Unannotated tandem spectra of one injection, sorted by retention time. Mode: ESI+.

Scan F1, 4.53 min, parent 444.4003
311.2843:100
312.2877:20
325.3019:15
326.3015:5
444.4044:14

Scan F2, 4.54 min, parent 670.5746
277.1324:5
283.2488:14
311.2860:9
374.2581:42
375.2608:11
667.5962:7
668.4267:7
668.5588:6
670.5754:100

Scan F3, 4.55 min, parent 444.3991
311.2841:100
312.2880:24
325.3008:8
444.3965:10

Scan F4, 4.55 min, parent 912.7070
104.0785:2
184.0550:2
262.1263:5
376.2017:3
479.2742:3
503.3055:4
510.3813:2
616.3928:6
617.3930:4
672.5228:2
799.6293:2
912.7034:100

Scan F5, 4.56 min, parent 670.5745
283.2529:12
284.2602:4
311.2835:7
312.2877:7
374.2574:29
375.2584:9
668.4442:5
668.5449:7
668.5931:4
668.6420:8
670.5763:100

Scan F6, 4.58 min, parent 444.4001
311.2839:100
312.2883:19
313.2903:5
325.2983:5
444.3996:11

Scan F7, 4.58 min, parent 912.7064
104.0790:2
184.0571:2
224.1460:2
262.1324:4
366.1779:2
377.2242:2
503.3087:5
504.3128:2
510.3928:4
511.3868:2
558.4436:2
590.3820:2
616.3918:4
617.3983:3
799.6205:2
800.6194:2
912.7065:100

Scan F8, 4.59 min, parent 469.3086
123.0188:7
219.1570:9
311.2842:15
337.1901:5
368.3438:10
369.3477:7
370.3488:6
414.1792:9
469.3095:100

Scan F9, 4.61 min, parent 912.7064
104.0793:2
262.1285:7
366.1755:2
376.2042:5
479.2738:2
503.3104:5
510.3935:5
616.3903:7
617.3914:2
672.5204:3
912.7053:100

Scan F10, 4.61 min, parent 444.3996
311.2844:100
312.2879:22
313.2859:4
444.3987:10

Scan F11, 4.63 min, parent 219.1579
91.0254:10
105.0411:18
107.0583:5
115.0297:5
119.0586:18
121.0754:20
123.0539:8
133.0749:22
135.0542:4
135.0939:6
145.0774:13
147.0584:10
147.0941:8
148.0594:4
155.0643:5
160.1010:8
161.0721:6
161.1118:15
170.0876:6
173.0728:7
174.0854:4
175.1243:4
185.1150:5
187.0922:12
188.1003:6
203.1253:100
204.1288:11
219.1571:76

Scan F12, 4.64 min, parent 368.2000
150.0174:7
203.1252:11
219.1576:100
220.1614:15

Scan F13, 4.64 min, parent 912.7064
104.0770:5
262.1294:9
376.2018:3
503.3052:5
510.3950:4
517.3762:2
616.4004:3
617.3948:4
672.5161:3
673.5178:3
799.6293:3
912.7076:100

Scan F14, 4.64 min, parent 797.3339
116.0247:13
219.1572:49
220.1590:6
229.9553:10
231.9514:3
430.1241:100
431.1262:24
432.1226:46
433.1261:9
793.5651:28
793.6560:11
794.5705:25
794.6685:8
795.5822:7
795.6946:4

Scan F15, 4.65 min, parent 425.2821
79.0234:3
114.1005:8
133.0763:3
301.1289:6
391.2780:4
423.2751:5
425.2820:100

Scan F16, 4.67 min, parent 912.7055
104.0784:2
184.0587:2
224.1493:2
262.1277:8
376.2053:2
480.2733:2
503.3049:2
510.3866:5
616.3928:5
617.3901:2
672.5181:4
799.6298:2
912.7061:100

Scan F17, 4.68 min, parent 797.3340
116.0251:12
219.1573:52
220.1609:5
229.9566:6
430.1245:100
431.1282:26
432.1230:48
433.1226:8
434.1178:5
793.5680:28
793.6566:12
794.5723:26
794.6582:9
795.5758:12
795.6653:6

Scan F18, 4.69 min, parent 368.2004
116.0263:4
150.0177:9
203.1253:13
219.1577:100
220.1617:15

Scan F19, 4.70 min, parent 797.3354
116.0257:10
219.1584:46
220.1615:6
229.9592:11
231.9521:5
239.9593:3
299.0961:4
430.1245:100
431.1305:20
432.1236:57
433.1275:9
793.5676:28
793.6554:16
794.5686:22
794.6711:11
795.5838:8
795.6522:5

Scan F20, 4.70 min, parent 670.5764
283.2506:13
311.2822:12
374.2596:35
375.2674:7
667.5336:4
668.5715:3
670.5753:100

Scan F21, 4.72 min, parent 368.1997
116.0248:5
151.0516:6
203.1266:25
204.1275:6
219.1578:100
220.1642:14

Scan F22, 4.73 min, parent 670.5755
283.2537:5
311.2832:12
312.2871:4
374.2571:31
375.2619:5
668.5638:4
668.6047:8
670.5763:100

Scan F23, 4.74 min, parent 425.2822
114.0998:12
301.1353:5
315.1096:11
391.2752:10
425.2828:100

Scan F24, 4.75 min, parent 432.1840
109.0719:4
154.1015:13
169.0328:8
170.0447:5
171.1297:7
182.0444:8
278.1432:3
311.2849:9
312.2850:3
360.2277:24
396.2057:100
397.2110:23
398.2017:26
399.2036:7
432.1826:9

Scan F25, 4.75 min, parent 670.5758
283.2505:12
311.2817:14
312.2815:5
374.2592:31
375.2621:7
668.5373:4
668.5851:6
668.6196:5
670.5759:100

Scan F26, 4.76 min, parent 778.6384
734.6104:3
736.5835:3
775.6613:5
776.5945:4
776.6572:36
778.6382:100

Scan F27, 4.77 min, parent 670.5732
109.0725:4
283.2511:20
284.2543:3
311.2886:9
374.2602:41
375.2647:11
667.5892:3
668.5698:7
668.6247:3
670.5769:100

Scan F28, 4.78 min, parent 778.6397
657.5907:4
712.6449:4
736.5990:5
775.5606:4
775.6423:8
775.7215:5
776.6607:59
778.6387:100

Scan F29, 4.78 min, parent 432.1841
93.0407:4
154.1005:25
169.0355:12
171.1279:12
182.0432:3
292.1624:4
311.2858:10
345.1404:3
360.2291:10
361.2361:6
396.2070:100
397.2088:22
398.2033:32
399.2048:5
429.3106:3
432.1846:3

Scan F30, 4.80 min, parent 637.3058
147.0939:4
337.0148:20
338.0184:4
393.0822:26
394.0823:6
469.1166:9
525.1773:33
526.1773:8
527.1825:4
581.2413:100
582.2438:31
583.2463:6
637.3049:29

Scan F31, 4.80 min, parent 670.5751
167.0487:3
277.1359:3
283.2508:13
284.2537:3
311.2845:7
374.2599:28
375.2641:6
622.0295:4
668.5242:5
668.6146:6
670.5750:100

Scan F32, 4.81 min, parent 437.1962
109.0736:9
154.0995:22
171.1298:11
210.1671:6
252.0810:10
253.0856:15
267.0923:7
317.1096:5
344.1353:35
345.1413:100
346.1454:34
360.1539:19
396.2089:18
398.2057:19
399.2089:11
437.1960:36

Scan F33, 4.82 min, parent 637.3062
147.0938:8
239.0304:4
337.0144:32
338.0165:3
393.0795:35
394.0832:6
469.1136:9
525.1779:42
526.1816:12
581.2417:100
582.2449:32
583.2476:6
637.3048:29

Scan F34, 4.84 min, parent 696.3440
337.0156:4
393.0782:8
525.1752:12
526.1815:4
581.2429:48
582.2451:16
637.3052:36
638.3112:12
659.2873:100
660.2921:19

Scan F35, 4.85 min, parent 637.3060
147.0933:7
239.0317:5
337.0148:32
338.0181:4
393.0800:35
394.0839:6
469.1143:7
525.1775:40
526.1812:11
581.2416:100
582.2452:35
583.2476:6
637.3048:28

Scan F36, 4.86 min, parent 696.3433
337.0136:4
393.0798:6
525.1774:12
526.1806:4
581.2419:47
582.2452:17
583.2496:3
637.3050:36
638.3093:11
659.2872:100
660.2916:16

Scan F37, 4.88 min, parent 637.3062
147.0934:9
239.0321:5
337.0147:36
338.0181:5
393.0797:39
394.0833:7
469.1136:10
525.1782:42
526.1816:12
581.2418:100
582.2449:33
583.2474:6
637.3056:29

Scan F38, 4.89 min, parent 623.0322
289.9323:5
331.9444:10
351.9522:6
393.9642:17
413.9708:11
415.9673:10
455.9825:14
457.9794:5
475.9900:16
477.9854:26
540.0040:76
541.0063:8
558.0151:25
623.0312:100

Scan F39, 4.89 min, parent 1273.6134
525.1788:3
581.2424:38
582.2468:11
637.3056:100
638.3091:40
639.3112:7
659.2902:3

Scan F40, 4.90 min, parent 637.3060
147.0937:8
239.0319:5
337.0150:36
338.0194:4
393.0801:38
394.0834:6
469.1138:10
525.1783:42
526.1819:12
581.2424:100
582.2458:34
583.2482:6
637.3057:30

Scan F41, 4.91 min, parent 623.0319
289.9323:5
331.9444:8
351.9526:5
353.9476:3
393.9645:15
413.9716:10
415.9663:10
455.9835:13
457.9796:5
475.9904:15
477.9860:27
540.0045:74
541.0077:9
558.0158:24
559.0164:3
623.0322:100

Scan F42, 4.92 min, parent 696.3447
337.0137:4
393.0799:9
525.1793:14
526.1813:3
581.2416:54
582.2453:17
583.2502:4
637.3058:38
638.3079:13
639.3122:3
659.2881:100
660.2916:17
677.2984:4

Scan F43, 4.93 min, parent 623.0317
125.9659:4
269.9245:4
287.9370:4
289.9320:7
290.9155:4
291.9271:4
331.9450:10
333.9390:4
351.9523:7
353.9472:5
373.9560:4
393.9641:21
395.9599:3
413.9725:12
415.9661:13
455.9836:16
457.9791:5
475.9910:18
477.9859:35
478.9841:4
540.0043:82
541.0070:9
558.0153:30
559.0192:4
623.0315:100

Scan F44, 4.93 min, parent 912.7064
104.0772:3
184.0530:1
224.1493:2
239.0777:1
262.1278:4
280.1466:1
282.2095:1
366.1823:2
376.2026:4
474.2861:1
479.2720:1
503.3053:3
510.3913:3
558.4460:1
616.3960:5
617.3917:1
644.4802:1
659.2900:2
660.2929:1
670.5725:1
672.5123:2
673.5223:1
717.2512:1
758.5795:1
759.5877:1
799.6128:1
800.6355:1
912.7058:100

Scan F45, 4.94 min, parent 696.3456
311.2827:15
338.0172:4
393.0816:7
394.0907:4
525.1857:17
526.1980:4
581.2411:50
582.2421:16
583.2582:5
637.3079:27
638.3105:18
659.2877:100
660.2940:22
677.3060:4
693.5458:4
693.6087:8
694.5678:4

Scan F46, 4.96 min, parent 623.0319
289.9319:6
291.9268:4
331.9454:10
351.9521:8
353.9458:4
373.9565:4
393.9643:18
395.9612:4
413.9723:12
415.9659:11
455.9839:18
457.9788:5
475.9896:20
477.9856:32
478.9836:4
540.0042:83
541.0071:11
558.0151:28
559.0183:4
623.0317:100

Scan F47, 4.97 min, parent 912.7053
104.0774:1
184.0540:1
224.1483:1
262.1280:5
366.1800:2
376.2006:2
474.2910:1
503.3023:3
504.3051:1
510.3892:2
616.3920:6
617.3989:2
672.5063:1
757.5685:1
799.6158:2
900.1625:1
912.7044:100

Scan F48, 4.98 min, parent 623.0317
125.9660:4
269.9232:4
287.9360:4
289.9315:7
290.9159:5
291.9271:5
311.9369:4
329.9489:4
331.9443:11
333.9389:4
351.9510:9
353.9481:4
373.9576:4
393.9647:23
395.9622:4
413.9706:14
415.9668:14
455.9826:18
457.9790:6
475.9892:20
477.9853:36
478.9827:4
540.0043:87
541.0067:11
558.0153:29
623.0314:100

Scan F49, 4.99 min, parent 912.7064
104.0779:1
224.1517:1
262.1260:5
263.1320:1
366.1809:1
376.2055:2
377.2090:1
474.2924:1
479.2665:2
503.3055:4
504.2991:1
510.3886:3
558.4411:1
559.4531:1
616.3917:6
617.3963:3
637.3125:1
672.5112:1
757.5787:1
799.6172:2
800.6179:1
910.5935:1
912.7042:100

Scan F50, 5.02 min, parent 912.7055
104.0785:2
184.0548:1
224.1505:1
239.0747:1
246.1303:1
262.1278:6
366.1807:1
376.2041:4
377.2062:1
474.2950:1
479.2686:1
503.3069:3
504.3077:1
510.3908:2
551.2554:1
558.4490:1
616.3925:7
617.3986:2
672.5172:3
673.5157:1
757.5934:1
758.5843:1
799.6224:2
800.6189:1
909.5929:1
910.7020:1
912.7047:100

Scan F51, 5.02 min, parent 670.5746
164.8988:2
283.2529:11
284.2562:3
311.2878:8
312.2912:2
374.2602:33
375.2670:6
622.0347:1
632.4606:2
667.5686:2
668.5444:2
668.5963:3
670.5765:100

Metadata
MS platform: impact HD
Run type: pooled QC
Study: Moorena bouillonii extracts
Accession: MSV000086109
